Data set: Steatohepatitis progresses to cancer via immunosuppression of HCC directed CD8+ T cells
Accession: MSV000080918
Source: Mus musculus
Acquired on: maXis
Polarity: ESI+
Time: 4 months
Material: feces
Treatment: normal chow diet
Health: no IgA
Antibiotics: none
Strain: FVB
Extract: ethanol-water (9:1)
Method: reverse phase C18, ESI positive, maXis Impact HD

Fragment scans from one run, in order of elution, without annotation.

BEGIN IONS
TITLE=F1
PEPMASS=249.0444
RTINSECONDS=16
129.003 32
143.019 26
147.013 56
148.015 10
155.021 7
161.029 27
171.017 7
173.029 6
177.023 8
189.024 60
190.028 6
207.035 20
231.036 6
249.044 100
END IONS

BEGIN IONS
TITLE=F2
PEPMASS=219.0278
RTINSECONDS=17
129.003 6
143.018 4
147.013 22
155.018 3
159.014 10
160.015 1
161.030 5
163.026 1
165.023 2
173.032 8
177.024 16
195.034 2
202.105 2
219.031 100
END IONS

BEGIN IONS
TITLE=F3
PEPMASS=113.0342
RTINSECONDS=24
79.052 3
113.035 100
END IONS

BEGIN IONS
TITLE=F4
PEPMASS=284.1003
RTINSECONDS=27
95.084 9
132.101 9
133.032 8
133.102 7
138.047 8
148.059 9
152.057 100
153.041 8
154.058 8
178.095 9
180.067 9
218.087 11
229.065 7
265.257 13
END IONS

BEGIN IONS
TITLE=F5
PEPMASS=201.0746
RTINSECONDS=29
86.097 20
114.066 20
126.017 20
135.949 14
143.070 20
150.035 16
151.090 15
155.069 22
156.123 18
173.987 17
177.051 17
182.075 16
183.042 22
201.075 100
END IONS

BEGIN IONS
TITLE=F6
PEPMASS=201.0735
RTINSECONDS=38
84.962 14
121.069 13
130.998 18
137.065 15
144.068 16
156.139 39
170.055 14
177.108 13
179.059 12
183.065 18
183.095 14
184.094 20
188.132 15
201.074 100
END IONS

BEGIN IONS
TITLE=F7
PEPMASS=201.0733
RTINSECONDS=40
84.080 17
113.964 7
114.065 8
136.077 10
139.078 14
148.068 7
156.142 16
160.080 7
172.029 9
172.108 8
177.979 8
183.108 7
195.016 7
201.073 100
END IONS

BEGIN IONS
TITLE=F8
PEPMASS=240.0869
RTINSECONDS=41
83.047 16
101.059 20
129.059 10
140.035 100
175.027 12
177.102 11
178.048 11
194.061 9
195.110 10
205.125 9
221.100 9
222.083 9
225.133 11
240.089 95
END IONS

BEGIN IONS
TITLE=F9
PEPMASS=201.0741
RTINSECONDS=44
84.960 8
121.071 5
128.005 5
154.092 5
156.138 14
157.120 5
158.960 6
167.027 10
177.029 7
177.954 8
178.058 5
183.078 6
195.019 9
201.074 100
END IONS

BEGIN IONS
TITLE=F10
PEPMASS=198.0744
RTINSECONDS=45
84.079 26
125.032 15
126.956 16
134.052 16
149.009 22
150.967 52
153.062 18
155.975 100
173.984 39
176.141 16
179.062 17
184.049 16
187.127 16
192.867 20
END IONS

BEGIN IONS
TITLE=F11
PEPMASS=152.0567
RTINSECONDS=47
86.090 10
107.049 7
108.030 9
123.044 7
126.087 10
129.104 9
135.032 10
146.025 7
152.059 100
END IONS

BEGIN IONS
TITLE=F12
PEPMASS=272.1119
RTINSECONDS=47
128.073 12
138.059 13
140.023 13
153.065 11
155.081 13
158.086 12
166.093 37
169.047 11
173.050 11
177.987 11
225.079 36
254.108 30
260.192 12
272.113 100
END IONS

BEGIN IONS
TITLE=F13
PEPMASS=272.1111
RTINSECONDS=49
127.087 11
130.082 8
138.050 10
142.051 8
151.050 8
157.052 8
158.076 8
176.069 10
182.939 12
227.110 9
253.067 8
254.105 19
255.102 10
272.110 100
END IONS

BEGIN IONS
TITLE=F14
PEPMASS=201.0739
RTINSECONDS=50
84.959 6
86.096 10
100.078 6
107.083 6
123.092 7
156.081 7
158.094 7
158.963 14
163.104 9
166.120 7
175.119 13
179.003 6
184.092 10
201.073 100
END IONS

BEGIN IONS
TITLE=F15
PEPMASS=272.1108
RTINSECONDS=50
116.074 15
134.057 10
137.048 12
138.050 16
157.043 9
162.064 9
171.067 10
204.089 9
227.135 16
229.130 10
246.138 11
254.061 9
254.101 21
272.114 100
END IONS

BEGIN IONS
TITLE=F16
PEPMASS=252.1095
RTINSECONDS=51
97.027 3
99.043 4
117.053 5
118.056 3
135.013 4
136.062 100
137.046 74
143.051 4
187.079 5
195.119 4
205.087 9
230.007 5
237.140 4
252.111 56
END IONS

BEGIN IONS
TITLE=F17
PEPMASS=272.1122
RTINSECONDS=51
112.077 17
133.030 9
136.062 9
186.139 9
196.065 10
203.097 11
205.064 10
211.123 11
212.097 10
249.134 15
254.116 14
256.067 12
262.137 16
272.110 100
END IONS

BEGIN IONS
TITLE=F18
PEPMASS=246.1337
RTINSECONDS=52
86.093 12
116.071 17
116.986 10
129.056 13
130.087 13
131.057 18
137.072 10
151.090 15
200.131 40
212.077 13
223.082 10
228.121 10
232.138 10
246.135 100
END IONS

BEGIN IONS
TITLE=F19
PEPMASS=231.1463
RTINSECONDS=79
103.976 5
114.064 35
116.071 5
128.065 5
132.097 5
144.100 5
168.114 7
176.021 6
189.123 6
212.059 5
212.103 9
218.086 5
229.122 8
231.147 100
END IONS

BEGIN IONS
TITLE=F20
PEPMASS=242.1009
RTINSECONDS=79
102.061 8
117.051 8
127.051 33
134.059 11
152.067 9
160.117 8
173.984 13
198.120 8
211.041 10
214.031 9
219.056 9
224.095 18
233.111 9
242.100 100
END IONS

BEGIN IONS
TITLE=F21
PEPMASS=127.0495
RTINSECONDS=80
84.960 100
104.965 6
120.983 18
127.052 50
END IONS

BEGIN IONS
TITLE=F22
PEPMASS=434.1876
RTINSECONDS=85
116.070 4
137.042 6
163.008 5
169.095 11
201.072 8
232.101 4
272.144 4
306.133 7
392.176 7
415.157 6
416.178 5
418.128 5
432.165 4
434.189 100
END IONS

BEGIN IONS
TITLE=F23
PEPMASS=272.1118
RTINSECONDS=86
112.074 9
147.114 8
155.056 8
179.049 7
181.055 8
185.131 8
197.058 7
208.062 7
209.082 7
226.086 8
228.126 8
237.075 11
263.044 7
272.111 100
END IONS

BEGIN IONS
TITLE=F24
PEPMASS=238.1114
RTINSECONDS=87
132.083 63
133.058 59
135.030 54
140.035 62
160.103 62
163.116 59
174.063 63
179.066 56
181.056 56
192.065 78
192.100 100
196.150 70
210.108 56
231.942 56
END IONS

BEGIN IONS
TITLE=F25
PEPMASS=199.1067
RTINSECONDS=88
96.043 11
115.090 11
121.077 16
125.059 12
138.077 16
139.092 13
151.084 11
159.941 10
163.086 17
175.041 12
175.988 15
180.064 15
181.045 15
199.105 100
END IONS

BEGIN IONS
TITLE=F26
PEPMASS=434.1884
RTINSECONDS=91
127.085 3
137.046 12
138.050 2
169.100 8
201.069 7
257.197 2
272.110 2
272.144 2
323.157 3
347.159 2
392.176 4
416.175 2
432.167 2
434.188 100
END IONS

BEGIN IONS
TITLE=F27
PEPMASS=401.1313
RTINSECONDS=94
136.062 57
137.045 100
138.046 4
162.060 4
173.093 4
200.073 5
242.098 8
265.119 5
268.106 7
365.080 4
380.093 4
399.144 6
399.179 9
399.233 5
END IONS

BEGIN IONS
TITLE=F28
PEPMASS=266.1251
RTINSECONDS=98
120.046 6
124.037 6
129.106 6
150.026 7
150.076 100
153.043 8
167.083 10
222.067 6
241.115 6
246.124 9
247.132 11
248.099 6
248.125 7
266.127 73
END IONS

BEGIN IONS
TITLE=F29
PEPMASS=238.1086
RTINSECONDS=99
84.080 15
116.072 17
117.056 14
120.079 28
121.052 48
132.080 32
133.083 13
174.094 13
175.122 13
178.084 31
192.101 64
203.076 18
221.086 13
238.107 100
END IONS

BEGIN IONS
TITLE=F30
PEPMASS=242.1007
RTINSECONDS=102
84.046 6
120.083 10
129.100 12
135.094 8
181.052 8
197.097 6
197.131 6
219.093 7
223.103 7
224.092 10
225.108 8
226.125 10
233.123 8
242.102 100
END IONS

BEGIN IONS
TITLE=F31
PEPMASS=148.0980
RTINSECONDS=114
81.072 5
84.080 9
92.061 8
113.059 37
114.064 5
119.083 4
121.029 5
126.065 16
131.105 4
133.033 8
134.044 6
135.028 5
140.083 70
148.098 100
END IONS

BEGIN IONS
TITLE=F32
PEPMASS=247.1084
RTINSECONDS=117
115.073 10
130.064 12
144.082 15
156.080 100
160.076 15
174.091 26
184.076 16
188.073 10
202.084 21
229.199 13
230.081 15
231.082 15
231.116 13
247.106 73
END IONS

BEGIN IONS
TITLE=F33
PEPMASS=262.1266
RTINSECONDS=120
130.086 100
131.062 17
133.046 29
146.061 15
161.131 15
170.059 16
188.069 48
191.113 17
198.111 15
201.069 20
207.141 18
216.115 30
217.099 22
245.093 34
END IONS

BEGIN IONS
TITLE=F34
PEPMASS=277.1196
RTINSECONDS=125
114.068 22
116.068 29
120.051 14
140.076 12
156.079 19
173.105 12
188.070 13
202.085 18
204.104 20
218.092 13
229.116 13
261.122 32
275.140 23
277.120 100
END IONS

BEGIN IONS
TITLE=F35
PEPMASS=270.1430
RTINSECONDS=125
86.094 40
110.074 100
128.070 50
134.083 50
134.099 53
137.073 45
175.119 43
178.083 69
205.091 63
206.079 45
225.109 42
252.076 63
252.136 86
254.096 47
END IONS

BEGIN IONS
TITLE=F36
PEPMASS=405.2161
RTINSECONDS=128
84.082 14
86.097 14
114.070 7
132.084 70
134.079 7
201.121 12
233.125 6
245.090 7
248.150 8
250.108 6
257.184 36
258.132 8
403.185 9
405.216 100
END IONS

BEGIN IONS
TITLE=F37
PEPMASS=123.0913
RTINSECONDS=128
113.962 9
123.091 100
END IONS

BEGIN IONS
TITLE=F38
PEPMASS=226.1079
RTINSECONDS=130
84.079 9
113.041 8
116.932 8
136.080 7
144.079 8
149.059 11
165.057 8
167.107 16
168.109 8
179.122 12
202.102 8
208.088 12
209.129 8
226.106 100
END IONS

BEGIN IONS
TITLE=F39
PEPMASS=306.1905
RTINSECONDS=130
84.082 15
116.070 23
124.075 18
131.054 14
212.130 13
228.171 24
229.165 13
243.112 15
246.169 16
258.130 15
288.167 16
290.151 14
304.143 48
306.190 100
END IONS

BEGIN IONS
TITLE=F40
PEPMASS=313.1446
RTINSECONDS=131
114.065 100
166.061 14
208.101 18
209.100 14
210.117 13
250.097 15
253.116 24
260.092 24
278.100 26
295.126 16
311.147 26
311.167 26
311.208 19
313.147 34
END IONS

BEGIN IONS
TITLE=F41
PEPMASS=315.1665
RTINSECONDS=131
114.066 100
115.067 6
166.060 4
188.066 5
208.100 9
236.090 11
253.117 22
260.099 5
270.143 5
278.101 12
279.109 7
297.139 5
313.142 13
315.165 94
END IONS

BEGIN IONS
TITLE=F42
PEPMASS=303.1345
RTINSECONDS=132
76.039 49
86.095 47
106.065 91
118.052 39
144.101 74
149.104 35
189.119 46
195.091 66
212.129 36
256.113 36
257.130 50
283.113 38
301.162 57
303.134 100
END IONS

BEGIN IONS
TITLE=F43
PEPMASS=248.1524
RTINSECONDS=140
84.080 2
112.113 7
119.049 7
129.139 5
155.118 26
210.068 3
212.176 3
225.091 66
226.095 10
227.147 7
229.203 25
230.205 4
240.140 6
248.153 100
END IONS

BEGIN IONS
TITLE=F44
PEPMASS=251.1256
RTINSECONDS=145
107.044 15
148.078 21
160.065 15
186.026 14
215.108 13
224.155 14
225.106 18
225.788 17
226.095 30
231.172 16
233.089 18
237.100 24
249.112 29
251.126 100
END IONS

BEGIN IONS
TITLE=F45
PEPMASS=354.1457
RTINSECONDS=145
116.071 24
130.063 21
136.076 22
150.054 19
152.065 16
167.073 17
193.092 17
207.079 18
225.084 24
267.108 17
281.129 22
336.116 17
352.172 48
354.145 100
END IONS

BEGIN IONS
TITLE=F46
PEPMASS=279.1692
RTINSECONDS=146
86.097 100
131.117 17
134.111 21
165.089 19
167.076 16
187.078 17
196.075 17
203.101 22
232.098 32
236.145 19
261.121 17
267.130 20
270.149 26
277.148 25
END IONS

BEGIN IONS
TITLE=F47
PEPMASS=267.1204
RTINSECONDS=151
98.096 44
123.045 39
132.077 37
146.978 35
167.105 50
176.151 57
206.092 50
220.134 100
221.119 47
224.129 40
239.094 40
248.132 83
249.082 59
249.147 42
END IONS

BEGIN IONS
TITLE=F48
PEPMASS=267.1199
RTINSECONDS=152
84.070 9
137.068 12
147.104 9
148.116 10
168.106 9
174.075 9
192.037 10
223.026 11
228.110 9
246.154 9
248.130 12
260.136 11
265.096 10
267.123 100
END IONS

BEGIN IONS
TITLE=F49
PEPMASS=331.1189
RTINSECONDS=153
86.094 26
123.044 100
147.043 20
149.059 39
161.062 30
182.092 20
241.033 22
242.057 27
243.063 43
295.101 33
297.112 40
313.113 27
329.117 27
329.157 31
END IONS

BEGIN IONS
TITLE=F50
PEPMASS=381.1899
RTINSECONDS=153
116.071 68
130.085 44
152.057 67
271.165 48
284.174 35
295.202 36
299.163 38
315.139 39
317.175 66
347.657 34
379.140 41
379.174 68
379.209 100
381.195 86
END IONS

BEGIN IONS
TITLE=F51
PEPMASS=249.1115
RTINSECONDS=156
118.092 17
130.065 9
133.106 10
147.903 14
155.977 9
188.074 9
195.130 14
203.146 9
205.085 10
210.982 9
213.145 12
225.090 16
232.097 11
249.113 100
END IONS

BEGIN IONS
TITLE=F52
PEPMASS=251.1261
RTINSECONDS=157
85.066 11
86.096 17
95.060 13
95.082 10
105.069 12
156.077 9
187.146 15
191.159 12
196.138 14
201.118 11
232.102 10
233.150 24
234.153 11
251.124 100
END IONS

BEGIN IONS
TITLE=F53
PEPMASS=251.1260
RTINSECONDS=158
86.095 21
109.066 23
110.067 13
120.081 16
123.037 11
137.098 11
156.077 12
190.096 11
212.128 16
223.026 16
229.122 13
233.114 16
233.146 14
251.124 100
END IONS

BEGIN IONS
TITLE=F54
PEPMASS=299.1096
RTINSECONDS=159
116.073 6
121.026 6
139.056 6
148.113 5
214.056 5
255.096 12
255.124 8
255.144 6
271.127 5
279.176 6
282.103 5
297.102 10
297.178 26
299.109 100
END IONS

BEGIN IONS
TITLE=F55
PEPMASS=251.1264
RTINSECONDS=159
86.095 9
137.065 10
145.100 9
146.087 13
166.086 12
191.102 13
192.113 9
193.083 9
193.117 19
207.146 9
210.120 9
219.130 12
249.054 10
251.125 100
END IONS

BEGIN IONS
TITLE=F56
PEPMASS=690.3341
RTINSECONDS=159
213.124 100
214.126 17
230.085 6
248.064 6
248.094 12
299.105 6
311.105 11
326.176 9
329.119 15
389.165 9
394.180 9
415.169 7
672.330 12
690.335 52
END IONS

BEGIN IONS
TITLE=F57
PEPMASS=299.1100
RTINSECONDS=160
86.095 5
130.085 7
134.097 4
135.079 5
138.090 4
155.068 5
172.078 4
213.054 4
255.095 7
263.164 4
280.158 5
297.102 6
297.147 7
299.110 100
END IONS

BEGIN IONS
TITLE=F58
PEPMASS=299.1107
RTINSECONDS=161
84.080 14
120.078 12
134.095 21
135.101 10
195.099 9
223.108 10
250.094 9
255.092 12
255.132 9
262.134 12
297.118 20
297.156 14
297.184 16
299.108 100
END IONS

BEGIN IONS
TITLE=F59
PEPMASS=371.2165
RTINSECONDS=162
84.081 31
116.073 24
208.095 17
289.188 20
307.208 22
352.110 16
352.162 21
353.163 16
353.206 100
355.227 84
369.082 16
369.175 19
369.226 16
371.220 57
END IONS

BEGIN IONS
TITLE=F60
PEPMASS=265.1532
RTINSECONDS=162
100.074 29
118.084 23
137.047 21
147.044 14
150.069 15
166.084 14
178.121 20
187.058 13
194.119 14
212.137 14
219.102 13
219.141 15
249.126 14
265.151 100
END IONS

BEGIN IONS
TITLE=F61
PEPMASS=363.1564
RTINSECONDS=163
120.080 18
153.092 17
166.086 39
194.082 100
293.220 17
309.190 18
309.212 30
310.182 17
344.160 21
345.144 24
346.159 19
361.155 18
361.194 32
363.155 56
END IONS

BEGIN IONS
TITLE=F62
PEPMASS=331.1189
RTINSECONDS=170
84.078 22
107.048 28
123.043 24
149.061 100
165.057 27
293.169 19
297.114 20
299.089 19
311.111 21
313.111 71
315.113 23
320.664 19
329.221 33
331.118 49
END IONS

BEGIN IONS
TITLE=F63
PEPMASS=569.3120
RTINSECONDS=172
86.093 4
129.105 4
204.112 3
213.124 10
218.083 3
239.116 4
242.136 3
295.148 4
370.213 5
559.200 4
566.271 9
567.252 8
567.318 9
569.316 100
END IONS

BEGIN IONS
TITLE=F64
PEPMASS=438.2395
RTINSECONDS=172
120.079 20
147.044 31
204.105 17
227.107 10
263.070 15
292.197 11
294.167 9
348.128 28
418.238 9
419.193 26
420.200 12
436.148 13
436.227 100
438.245 65
END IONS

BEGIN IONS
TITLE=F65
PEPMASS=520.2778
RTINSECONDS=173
116.071 8
120.085 7
175.148 7
206.117 42
207.120 7
220.133 11
232.140 7
277.187 6
425.249 18
517.264 9
518.210 13
518.273 8
518.318 12
520.277 100
END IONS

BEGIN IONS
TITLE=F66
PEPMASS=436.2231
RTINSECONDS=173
119.048 14
147.045 25
155.124 14
164.071 19
182.098 17
291.074 21
320.135 16
347.199 14
348.125 29
417.198 16
419.207 20
434.183 27
434.231 39
436.219 100
END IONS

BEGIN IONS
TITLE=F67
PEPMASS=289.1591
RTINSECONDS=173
105.070 45
109.089 40
123.045 41
130.067 50
142.072 70
175.118 55
194.123 45
201.125 65
217.125 46
243.145 48
244.096 49
253.142 100
286.108 40
287.157 74
END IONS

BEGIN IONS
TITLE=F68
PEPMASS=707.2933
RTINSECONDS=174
352.113 8
463.188 29
464.194 13
562.254 8
580.228 48
581.227 14
618.231 12
691.254 9
704.322 8
704.369 8
704.840 8
705.274 13
705.360 20
707.290 100
END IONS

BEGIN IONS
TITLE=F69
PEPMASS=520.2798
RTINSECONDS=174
140.072 11
160.095 14
205.101 9
206.120 44
207.122 21
231.114 10
280.166 9
384.132 10
407.151 10
517.215 15
518.198 17
518.228 12
518.287 14
520.277 100
END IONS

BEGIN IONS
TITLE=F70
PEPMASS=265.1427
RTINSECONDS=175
125.099 15
128.060 15
131.071 18
175.117 16
204.069 15
232.064 16
242.125 20
243.071 17
246.141 21
247.130 25
249.148 16
253.105 17
254.062 17
265.144 100
END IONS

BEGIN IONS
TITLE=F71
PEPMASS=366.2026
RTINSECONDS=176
84.081 30
124.074 19
225.125 20
276.203 23
321.189 24
322.212 29
329.179 27
347.184 28
349.201 26
350.206 19
364.181 31
364.213 32
364.653 19
366.200 100
END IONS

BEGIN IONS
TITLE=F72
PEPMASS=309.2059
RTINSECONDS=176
84.079 20
135.076 22
136.078 17
147.080 33
147.115 23
165.085 17
254.731 19
264.195 20
271.221 17
273.199 32
291.189 41
307.121 18
307.178 17
309.205 100
END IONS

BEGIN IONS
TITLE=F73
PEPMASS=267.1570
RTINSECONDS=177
120.080 12
153.079 12
156.077 23
165.101 10
181.955 13
198.116 10
207.146 12
207.162 11
221.145 12
229.092 12
236.094 11
248.189 14
249.161 13
267.155 100
END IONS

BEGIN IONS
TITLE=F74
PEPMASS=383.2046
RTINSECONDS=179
119.086 31
125.095 24
193.119 27
231.142 19
255.175 20
283.168 26
301.177 24
319.658 18
330.180 25
347.187 41
365.189 70
381.178 50
381.230 30
383.205 100
END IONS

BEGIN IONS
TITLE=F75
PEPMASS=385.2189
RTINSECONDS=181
112.081 14
116.069 17
167.081 14
171.118 16
255.175 14
339.189 14
347.192 29
365.206 17
366.211 15
368.193 16
383.165 14
383.211 23
383.250 17
385.218 100
END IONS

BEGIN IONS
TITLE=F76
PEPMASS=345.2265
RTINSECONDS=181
86.095 69
119.084 52
152.041 45
158.080 40
198.113 40
204.069 40
289.183 43
309.209 47
326.187 56
326.224 55
327.207 41
329.157 42
343.173 48
343.208 100
END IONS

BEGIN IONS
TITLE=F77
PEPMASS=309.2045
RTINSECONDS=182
124.075 64
138.089 42
145.066 29
182.082 29
219.078 35
221.100 26
247.076 100
265.085 46
267.102 34
282.172 25
291.196 82
293.083 28
299.177 27
307.160 29
END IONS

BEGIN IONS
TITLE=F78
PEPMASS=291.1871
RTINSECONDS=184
86.094 89
135.083 52
176.070 45
179.111 41
203.776 45
227.174 56
230.152 75
232.174 41
237.149 100
255.158 89
271.171 46
273.118 74
273.169 59
289.132 47
END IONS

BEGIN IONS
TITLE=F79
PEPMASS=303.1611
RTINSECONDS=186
79.050 6
84.080 11
121.063 8
133.065 100
134.068 17
147.081 26
173.095 27
180.098 8
199.106 6
239.109 11
240.095 7
267.137 13
268.141 7
301.177 11
END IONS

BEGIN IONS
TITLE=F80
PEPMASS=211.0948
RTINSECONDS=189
124.037 6
138.088 5
147.117 5
156.078 11
164.149 4
165.092 7
165.152 29
177.131 7
179.153 11
188.157 8
194.156 5
200.071 6
202.145 6
211.096 100
END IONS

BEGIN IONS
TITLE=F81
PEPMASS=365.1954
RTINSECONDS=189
110.070 26
129.069 24
164.111 26
243.175 27
255.175 34
283.167 29
301.181 50
319.191 24
327.158 30
347.179 42
363.150 43
363.187 54
363.229 24
365.191 100
END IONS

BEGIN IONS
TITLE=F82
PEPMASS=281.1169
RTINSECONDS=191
86.096 14
107.052 10
120.086 9
133.065 13
139.083 7
145.063 9
179.090 7
184.095 7
187.074 7
198.045 10
235.115 7
239.106 7
264.105 7
281.115 100
END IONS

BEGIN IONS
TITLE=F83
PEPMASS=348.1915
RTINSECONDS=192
84.078 19
86.098 28
140.071 22
148.055 25
167.085 17
217.098 35
285.180 20
286.192 47
304.200 60
313.183 24
331.199 24
346.209 47
346.261 26
348.194 100
END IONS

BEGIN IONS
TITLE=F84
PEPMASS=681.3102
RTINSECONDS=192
287.137 37
298.130 16
305.148 38
327.134 49
355.164 18
450.202 18
496.249 100
497.242 39
522.221 19
540.231 83
541.240 35
591.279 48
635.277 59
636.273 20
END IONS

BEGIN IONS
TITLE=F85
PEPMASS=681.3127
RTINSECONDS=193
287.140 13
305.150 36
327.132 45
328.130 14
355.163 12
496.242 100
497.250 29
540.234 79
541.229 18
591.281 44
592.275 12
635.267 36
636.275 13
679.348 16
END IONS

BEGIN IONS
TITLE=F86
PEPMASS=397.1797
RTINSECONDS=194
176.107 3
192.140 4
234.149 100
235.155 10
283.061 7
359.186 4
377.196 4
377.288 5
378.292 4
379.299 3
381.174 3
395.167 5
395.214 7
395.280 3
END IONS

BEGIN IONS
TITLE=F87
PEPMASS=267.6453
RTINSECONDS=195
81.066 10
129.105 9
132.094 10
156.076 100
161.099 14
165.074 9
182.098 10
184.045 11
189.052 29
190.088 9
213.126 14
225.092 10
237.098 9
247.813 9
END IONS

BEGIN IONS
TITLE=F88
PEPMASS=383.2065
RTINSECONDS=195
86.096 17
124.080 18
181.092 16
182.112 15
185.042 20
259.135 33
260.129 16
268.084 17
283.171 15
346.174 15
367.288 15
381.181 20
381.220 26
383.208 100
END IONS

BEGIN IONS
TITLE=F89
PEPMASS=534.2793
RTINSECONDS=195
137.063 17
145.103 11
156.080 12
167.073 10
206.085 10
311.126 13
341.105 10
418.258 10
488.278 16
531.268 23
532.225 18
532.310 19
532.336 18
534.281 100
END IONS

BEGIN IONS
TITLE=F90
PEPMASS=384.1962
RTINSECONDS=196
86.098 25
180.102 18
184.129 19
213.126 17
237.097 18
251.169 16
259.133 31
338.183 23
347.182 20
365.196 29
373.138 38
382.156 35
382.195 25
384.192 100
END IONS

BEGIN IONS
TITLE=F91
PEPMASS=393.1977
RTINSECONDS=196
86.097 14
146.061 16
176.111 14
187.107 14
192.140 16
213.120 15
216.137 13
234.150 100
256.127 12
321.683 12
357.259 13
375.158 12
375.266 19
391.168 24
END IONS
